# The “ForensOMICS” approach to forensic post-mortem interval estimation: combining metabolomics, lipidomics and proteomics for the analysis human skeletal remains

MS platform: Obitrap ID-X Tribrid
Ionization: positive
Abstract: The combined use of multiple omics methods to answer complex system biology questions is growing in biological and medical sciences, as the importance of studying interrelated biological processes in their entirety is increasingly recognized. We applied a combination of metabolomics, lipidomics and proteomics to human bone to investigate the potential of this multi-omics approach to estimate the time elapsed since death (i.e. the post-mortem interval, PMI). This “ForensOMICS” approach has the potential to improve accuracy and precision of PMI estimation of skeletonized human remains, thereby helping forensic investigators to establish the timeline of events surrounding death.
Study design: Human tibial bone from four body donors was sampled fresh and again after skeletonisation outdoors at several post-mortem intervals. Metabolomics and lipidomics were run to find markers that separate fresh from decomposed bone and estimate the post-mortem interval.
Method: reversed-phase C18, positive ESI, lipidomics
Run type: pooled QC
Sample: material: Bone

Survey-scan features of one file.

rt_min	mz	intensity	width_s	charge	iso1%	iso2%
5.75	744.583	1.5e6	6	1	35	-
5.75	923.637	1.5e6	7	2	109	-
5.75	861.668	1.5e6	6	-	-	-
5.75	568.400	1.4e6	7	-	-	-
5.75	592.460	1.4e6	4	-	-	-
5.75	945.651	1.3e6	6	2	85	-
5.75	731.458	1.3e6	5	2	75	-
5.75	571.460	1.2e6	7	-	-	-
5.75	540.447	1.2e6	6	1	41	-
5.75	776.572	1.2e6	5	-	-	-
5.75	865.596	1.2e6	7	1	67	-
5.75	817.643	1.2e6	6	-	-	-
5.75	527.435	1.2e6	7	-	-	-
5.75	684.562	1.2e6	6	1	32	-
5.75	638.973	1.2e6	7	-	-	-
5.75	717.521	1.2e6	5	-	-	-
5.75	564.429	1.1e6	5	-	-	-
5.75	584.473	1.1e6	6	-	-	-
5.75	761.547	1.1e6	3	-	-	-
5.75	1141.821	1.1e6	5	-	-	-
5.75	466.410	1.1e6	6	-	-	-
5.75	700.556	1.1e6	6	-	-	-
5.75	628.499	1.1e6	5	-	-	-
5.75	633.508	1.1e6	10	-	-	-
5.75	735.023	1.0e6	7	-	-	-
5.75	775.484	1.0e6	6	-	-	-
5.75	1185.847	9.8e5	6	-	-	-
5.75	709.947	9.6e5	6	-	-	-
5.75	834.613	9.5e5	6	-	-	-
5.75	967.664	9.3e5	6	2	88	-
5.75	626.570	9.0e5	6	1	51	-
5.75	628.463	8.7e5	5	-	-	-
5.75	563.503	8.7e5	5	-	-	-
5.75	672.526	8.7e5	6	-	-	-
5.75	598.085	8.6e5	12	-	-	-
5.75	833.638	8.5e5	6	-	-	-
5.75	520.333	8.1e5	7	-	-	-
5.75	552.352	7.9e5	7	3	63	-
5.75	579.498	7.9e5	9	-	-	-
5.75	687.933	7.7e5	6	-	-	-
5.75	557.444	7.6e5	6	-	-	-
5.75	931.635	7.6e5	5	2	61	-
5.75	783.563	7.3e5	5	2	50	-
5.75	909.622	7.2e5	5	-	-	-
5.75	554.462	7.2e5	7	-	-	-
5.75	1012.192	7.1e5	5	-	-	-
5.75	841.523	6.8e5	5	2	74	-
5.75	695.510	6.8e5	6	2	53	-
5.75	716.551	6.5e5	6	-	-	-
5.75	962.763	6.3e5	5	-	-	-
5.75	797.999	6.2e5	7	2	53	-
5.75	794.613	6.0e5	29	-	-	-
5.75	878.639	5.9e5	3	-	-	-
5.75	760.578	5.8e5	7	1	63	-
5.75	820.598	5.8e5	7	-	-	-
5.75	497.425	5.8e5	6	-	-	-
5.75	749.539	5.7e5	12	-	-	-
5.75	988.779	5.7e5	5	-	-	-
5.75	599.380	5.5e5	7	2	72	-
5.75	695.481	5.2e5	7	-	-	-
5.75	839.642	5.1e5	10	-	-	-
5.75	840.653	4.9e5	30	-	-	-
5.77	753.471	7.7e5	6	2	109	-
5.78	680.580	1.9e6	8	1	34	-
5.78	1184.843	1.5e6	5	-	-	-
5.78	1140.817	1.3e6	5	-	-	-
5.78	866.097	1.2e6	7	-	-	-
5.78	837.090	8.3e5	6	-	-	-
5.78	815.077	7.8e5	7	-	-	-
5.78	910.123	7.3e5	7	-	-	-
5.78	921.690	7.0e5	6	-	-	-
5.78	838.638	6.7e5	8	-	-	-
5.78	666.131	6.4e5	7	3	78	-
5.78	866.670	6.0e5	6	-	-	-
5.78	729.591	5.8e5	9	-	-	-
5.78	585.442	5.8e5	6	-	-	-
5.78	582.037	5.8e5	7	-	-	-
5.78	881.115	5.2e5	10	-	-	-
5.79	668.983	9.0e5	8	-	-	-
5.79	535.472	5.5e5	6	-	-	-
5.79	671.462	5.1e5	3	-	-	-
5.79	620.524	8.9e5	8	1	39	-
5.80	592.494	6.9e5	11	-	-	-
5.92	607.763	1.1e6	7	-	-	-
5.92	478.975	6.1e5	5	-	-	-
5.92	567.361	5.8e5	6	-	-	-
5.92	541.415	5.1e5	7	-	-	-
5.93	782.568	9.5e5	7	1	78	-
5.94	793.064	1.2e6	10	-	-	-
5.94	859.103	9.5e5	3	-	-	-
5.94	493.650	9.0e5	2	-	-	-
5.94	946.153	8.9e5	6	-	-	-
5.94	713.009	8.3e5	9	-	-	-
5.94	627.102	6.8e5	7	-	-	-
5.94	672.525	6.1e5	7	-	-	-
5.94	716.515	5.3e5	9	-	-	-
5.94	613.095	5.0e5	11	-	-	-
5.95	580.429	1.3e6	8	-	-	-
5.95	593.088	1.0e6	7	-	-	-
5.95	534.387	1.0e6	7	-	-	-
5.95	607.493	6.3e5	7	-	-	-
5.96	504.702	5.8e5	10	-	-	-
5.97	820.012	5.6e5	6	-	-	-
5.99	797.496	5.5e5	6	-	-	-
6.00	633.508	1.6e6	8	1	42	-
6.00	1125.826	1.5e6	6	-	-	-
6.00	1140.817	1.2e6	5	-	-	-
6.00	655.490	1.0e6	8	1	63	-
6.00	888.110	9.3e5	5	-	-	-
6.00	945.650	8.9e5	7	-	-	-
6.00	1053.768	7.8e5	5	-	-	-
6.00	656.582	7.0e5	6	-	-	-
6.00	849.663	5.7e5	5	-	-	-
6.00	710.448	5.1e5	5	-	-	-
6.00	705.513	5.0e5	25	-	-	-
6.02	558.416	1.2e6	15	-	-	-
6.02	585.442	5.5e5	9	-	-	-
6.04	1168.849	1.6e6	3	1	78	-
6.04	1124.823	1.6e6	3	1	77	-
6.04	682.598	1.5e6	3	1	31	-
6.04	993.747	1.2e6	3	-	-	-
6.04	1081.800	1.2e6	3	-	-	-
6.04	659.515	1.0e6	8	1	33	-
6.04	687.432	9.6e5	5	-	-	-
6.04	452.395	8.4e5	11	-	-	-
6.04	965.713	7.4e5	4	1	44	-
6.04	848.660	7.2e5	8	-	-	-
6.04	1141.822	7.1e5	2	-	-	-
6.04	996.769	7.0e5	8	-	-	-
6.04	812.659	5.8e5	3	1	37	-
6.04	970.750	5.5e5	10	-	-	-
6.04	976.743	5.3e5	9	-	-	-
6.04	982.788	5.2e5	4	-	-	-
6.04	985.732	5.1e5	4	-	-	-
6.04	836.659	5.1e5	10	1	70	-
6.05	607.095	2.2e6	9	-	-	-
6.05	879.611	2.1e6	3	1	54	-
6.05	638.973	1.4e6	3	-	-	-
6.05	496.421	1.3e6	3	-	-	-
6.05	524.709	1.0e6	4	-	-	-
6.05	866.097	1.0e6	3	2	68	-
6.05	378.358	1.0e6	6	-	-	-
6.05	731.458	9.2e5	3	-	-	-
6.05	690.996	8.5e5	2	-	-	-
6.05	466.410	8.1e5	5	-	-	-
6.05	510.436	8.1e5	3	-	-	-
6.05	408.369	7.9e5	5	-	-	-
6.05	519.711	7.8e5	4	-	-	-
6.05	656.531	7.4e5	3	-	-	-
6.05	672.489	7.4e5	3	-	-	-
6.05	698.592	7.3e5	4	1	36	-
6.05	624.957	7.1e5	3	-	-	-
6.05	642.112	6.7e5	4	-	-	-
6.05	753.972	6.7e5	9	-	-	-
6.05	757.036	6.7e5	10	-	-	-
6.05	598.419	6.1e5	4	-	-	-
6.05	364.342	6.0e5	4	-	-	-
6.05	363.311	5.8e5	9	-	-	-
6.05	541.416	5.8e5	2	-	-	-
6.05	538.011	5.1e5	4	-	-	-
6.05	436.363	5.0e5	4	-	-	-
6.05	602.944	5.0e5	21	-	-	-
6.13	1124.822	2.3e6	4	-	-	-
6.13	561.487	1.0e6	8	1	57	-
6.18	651.789	5.5e5	6	-	-	-
6.19	888.110	9.7e5	3	-	-	-
6.19	643.907	6.0e5	8	-	-	-
6.19	960.748	5.6e5	8	-	-	-
6.19	1170.855	5.5e5	4	-	-	-
6.22	546.488	2.2e6	5	1	39	-
6.22	508.660	6.5e5	3	-	-	-
6.22	859.102	6.1e5	4	-	-	-
6.22	665.920	5.3e5	7	-	-	-
6.23	824.659	1.9e6	13	1	58	-
6.23	901.624	1.8e6	2	2	100	-
6.23	746.562	1.8e6	5	1	24	-
6.23	850.674	1.8e6	11	1	47	-
6.23	1008.739	1.8e6	5	1	55	-
6.23	844.084	1.7e6	3	1	19	-
6.23	1052.765	1.6e6	2	1	64	-
6.23	822.644	1.6e6	9	1	51	-
6.23	832.634	1.6e6	5	1	46	-
6.23	920.686	1.6e6	3	1	65	-
6.23	771.050	1.4e6	5	-	-	-
6.23	1096.791	1.4e6	2	1	76	-
6.23	728.588	1.4e6	5	1	45	-
6.23	858.601	1.4e6	6	-	-	-
6.23	1140.817	1.4e6	5	1	70	-
6.23	688.520	1.3e6	5	1	33	-
6.23	790.588	1.3e6	5	1	26	-
6.23	615.486	1.3e6	2	-	-	-
6.23	965.713	1.1e6	5	1	41	-
6.23	1184.843	1.1e6	4	1	77	-
6.23	817.643	1.1e6	5	1	42	-
6.23	834.613	1.1e6	2	-	-	-
6.23	923.637	1.1e6	5	2	108	-
6.23	887.608	1.0e6	2	-	-	-
6.23	877.663	9.7e5	2	-	-	-
6.23	703.538	9.0e5	5	-	-	-
6.23	822.573	9.0e5	4	-	-	-
6.23	598.085	8.6e5	3	-	-	-
6.23	709.445	8.5e5	7	-	-	-
6.23	862.673	8.4e5	5	1	42	-
6.23	945.650	8.4e5	3	2	97	-
6.23	601.471	8.4e5	3	-	-	-
6.23	584.473	8.1e5	2	-	-	-
6.23	844.585	8.0e5	3	-	-	-
6.23	510.436	8.0e5	5	-	-	-
6.23	852.689	7.9e5	10	-	-	-
6.23	670.561	7.9e5	8	-	-	-
6.23	848.659	7.6e5	9	-	-	-
6.23	967.663	7.2e5	2	2	117	-
6.23	628.499	7.1e5	5	-	-	-
6.23	557.444	6.9e5	5	-	-	-
6.23	799.647	6.9e5	5	-	-	-
6.23	645.496	6.7e5	5	-	-	-
6.23	540.410	6.5e5	10	1	46	-
6.23	731.960	6.5e5	3	-	-	-
6.23	804.604	6.4e5	5	-	-	-
6.23	780.634	6.2e5	9	-	-	-
6.23	932.136	5.7e5	11	-	-	-
6.23	990.177	5.5e5	3	-	-	-
6.23	1004.774	5.4e5	5	-	-	-
6.23	614.448	5.3e5	5	-	-	-
6.23	716.551	5.2e5	8	-	-	-
6.23	568.477	5.1e5	3	-	-	-
6.26	628.586	6.6e5	6	1	49	-
6.27	626.571	5.2e5	6	-	-	-
6.28	806.671	1.9e6	5	1	60	49
6.28	656.581	1.5e6	5	1	32	-
6.28	772.291	1.3e6	5	1	65	50
6.28	583.529	9.8e5	6	1	34	-
6.28	778.640	8.6e5	6	1	50	-
6.28	761.614	7.0e5	6	1	70	-
6.28	633.505	5.8e5	13	-	-	-
6.28	575.503	5.2e5	5	-	-	-
6.31	631.490	7.5e5	9	1	46	-
6.31	628.550	6.6e5	9	-	-	-
6.33	567.361	6.3e5	7	-	-	-
6.35	447.383	2.3e6	6	1	41	-
6.35	682.597	1.9e6	6	1	44	-
6.35	539.049	1.9e6	3	3	66	-
6.35	491.374	1.9e6	12	2	64	-
6.35	519.377	1.5e6	7	-	-	-
6.35	583.075	1.1e6	7	-	-	-
6.35	709.445	1.1e6	5	-	-	-
6.35	612.760	1.1e6	3	-	-	-
6.35	668.983	9.3e5	14	-	-	-
6.35	626.535	8.3e5	8	-	-	-
6.35	834.681	8.1e5	9	-	-	-
6.35	583.744	7.4e5	5	-	-	-
6.35	569.069	7.3e5	6	-	-	-
6.35	523.001	7.3e5	11	-	-	-
6.35	552.351	6.5e5	2	-	-	-
6.35	525.042	6.4e5	3	-	-	-
6.35	619.529	6.3e5	10	1	41	-
6.35	564.072	5.5e5	6	-	-	-
6.35	484.379	5.5e5	9	-	-	-
6.35	842.669	5.2e5	5	-	-	-
6.35	578.746	5.0e5	9	-	-	-
6.36	706.537	1.8e6	5	1	43	-
6.36	659.517	1.3e6	9	1	40	-
6.37	827.598	6.6e5	15	-	-	-
6.37	814.638	5.9e5	6	1	61	-
6.39	754.618	5.0e5	6	-	-	-
6.40	862.623	1.9e6	3	1	39	20
6.40	622.439	1.1e6	2	-	-	-
6.40	840.653	7.5e5	7	1	47	-
6.40	601.519	7.4e5	5	-	-	-
6.40	627.102	6.8e5	2	-	-	-
6.40	909.623	6.4e5	10	-	-	-
6.42	787.526	7.1e5	7	-	-	-
6.43	708.859	6.5e5	3	-	-	-
6.44	722.547	7.9e5	5	2	95	-
6.44	1077.340	7.7e5	3	-	-	-
6.44	726.058	6.0e5	5	-	-	-
6.44	695.482	5.7e5	2	-	-	-
6.45	793.543	1.4e6	7	1	51	-
6.45	760.200	1.2e6	10	-	-	-
6.45	371.265	8.5e5	6	-	-	-
6.45	762.199	6.6e5	10	1	47	-
6.45	594.509	5.3e5	6	1	61	-
6.45	622.539	6.2e5	11	1	56	-
6.45	685.565	5.5e5	12	-	-	-
6.48	657.506	6.4e5	8	-	-	-
6.49	652.550	6.7e5	8	-	-	-
6.50	782.568	1.4e6	7	1	70	25
6.50	798.643	1.4e6	11	-	-	-
6.50	680.582	1.3e6	8	1	60	-
6.50	761.201	8.6e5	9	-	-	-
6.51	793.660	9.6e5	7	-	-	-
6.51	822.689	6.3e5	4	-	-	-
6.54	775.630	1.4e6	5	1	48	-
6.54	578.747	5.1e5	16	-	-	-
6.55	826.673	2.0e6	8	1	37	-
6.55	796.628	1.4e6	11	1	47	-
6.55	978.757	1.4e6	2	1	52	-
6.55	799.648	1.1e6	8	-	-	-
6.55	812.659	8.2e5	6	-	-	-
6.55	567.361	7.7e5	7	-	-	-
6.55	906.699	7.6e5	9	-	-	-
6.55	794.665	6.7e5	4	-	-	-
6.55	976.744	6.7e5	19	-	-	-
6.55	724.506	6.1e5	6	-	-	-
6.55	972.767	6.0e5	15	-	-	-
6.55	957.696	5.9e5	3	-	-	-
6.55	803.599	5.6e5	8	-	-	-
6.55	832.668	5.6e5	7	-	-	-
6.55	981.698	5.1e5	12	-	-	-
6.55	984.802	5.1e5	2	-	-	-
6.55	631.490	5.0e5	3	-	-	-
6.55	796.665	5.0e5	24	-	-	-
6.56	1196.823	1.3e6	6	1	26	-
6.60	1096.791	1.4e6	3	-	-	-
6.60	1140.817	1.3e6	4	1	56	-
6.60	960.748	1.2e6	21	-	-	-
6.60	581.514	1.2e6	3	1	34	-
6.60	563.503	1.1e6	4	1	33	-
6.60	654.566	1.0e6	8	1	50	-
6.60	990.793	9.3e5	10	-	-	-
6.60	853.694	8.9e5	8	-	-	-
6.60	626.571	8.9e5	4	1	36	-
6.60	934.732	8.6e5	11	1	47	-
6.60	806.649	8.6e5	14	1	67	-
6.60	851.678	7.9e5	11	-	-	-
6.60	998.784	6.9e5	8	1	54	-
6.60	939.687	6.2e5	11	1	74	-
6.60	956.772	6.1e5	10	1	80	-
6.60	890.706	5.3e5	8	-	-	-
6.60	700.234	7.5e5	4	1	72	45
6.60	838.674	6.0e5	11	1	52	-
6.62	850.675	1.3e6	13	-	-	-
6.65	493.651	6.3e5	8	-	-	-
6.68	566.477	8.9e5	4	1	45	-
6.69	622.540	2.2e6	7	-	-	-
6.69	594.509	1.9e6	7	1	37	-
6.69	641.777	5.4e5	12	-	-	-
6.69	385.347	5.1e5	3	-	-	-
6.73	623.543	1.0e6	7	1	43	-
6.74	785.588	1.4e6	7	-	-	-
6.76	717.590	9.4e5	6	1	56	-
6.77	532.470	1.3e6	6	1	40	-
6.77	599.379	5.6e5	17	-	-	-
6.78	778.547	2.1e6	3	-	-	-
6.78	626.571	9.7e5	7	1	51	-
6.78	506.393	8.7e5	16	-	-	-
6.78	523.336	7.7e5	10	-	-	-
6.78	841.522	6.3e5	6	2	86	-
6.78	967.663	5.7e5	5	-	-	-
6.78	525.043	5.4e5	16	-	-	-
6.78	646.613	5.2e5	4	-	-	-
6.80	993.747	2.2e6	4	-	-	-
6.80	1169.851	2.2e6	3	1	39	-
6.80	1081.800	2.1e6	4	-	-	-
6.80	1140.817	2.1e6	3	1	55	-
6.80	924.139	1.5e6	3	1	28	-
6.80	1185.846	1.5e6	2	-	-	-
6.80	1097.795	1.1e6	6	-	-	-
6.80	834.614	8.7e5	7	-	-	-
6.80	1038.777	8.6e5	6	-	-	-
6.80	717.522	8.5e5	6	-	-	-
6.80	967.798	7.8e5	13	1	48	-
6.80	779.048	7.7e5	14	-	-	-
6.80	989.782	7.3e5	10	-	-	-
6.80	539.718	7.2e5	7	-	-	-
6.80	709.515	6.8e5	9	-	-	-
6.80	794.649	6.6e5	11	1	48	-
6.80	1004.774	6.4e5	12	-	-	-
6.80	945.736	6.0e5	4	-	-	-
6.80	749.539	6.0e5	19	-	-	-
6.80	864.689	5.6e5	8	-	-	-
6.80	564.071	5.3e5	40	-	-	-
6.80	878.707	5.0e5	7	-	-	-
6.80	823.074	5.0e5	9	-	-	-
6.80	581.702	5.0e5	19	-	-	-
6.80	822.682	4.9e5	10	-	-	-
6.81	971.753	8.3e5	7	-	-	-
6.81	970.750	8.1e5	8	-	-	-
6.81	940.777	6.5e5	12	-	-	-
6.81	604.497	5.0e5	4	-	-	-
6.82	727.572	1.4e6	6	-	-	-
6.83	631.496	1.9e6	5	1	38	-
6.83	491.876	1.3e6	2	-	-	-
6.83	534.387	1.2e6	10	-	-	-
6.83	586.438	1.2e6	5	1	42	-
6.83	504.367	5.3e5	16	3	74	-
6.83	552.686	5.2e5	27	-	-	-
6.84	888.110	1.0e6	9	-	-	-
6.84	652.449	1.0e6	5	1	55	-
6.84	966.710	6.4e5	13	-	-	-
6.84	761.547	5.3e5	11	-	-	-
6.84	716.517	5.3e5	7	-	-	-
6.85	826.674	2.1e6	7	1	49	16
6.85	853.694	1.2e6	13	-	-	-
6.85	946.152	8.4e5	7	-	-	-
6.85	799.648	8.0e5	7	-	-	-
6.85	803.599	7.8e5	10	-	-	-
6.85	1082.802	7.3e5	7	-	-	-
6.85	804.603	6.9e5	8	-	-	-
6.86	829.615	7.9e5	15	-	-	-
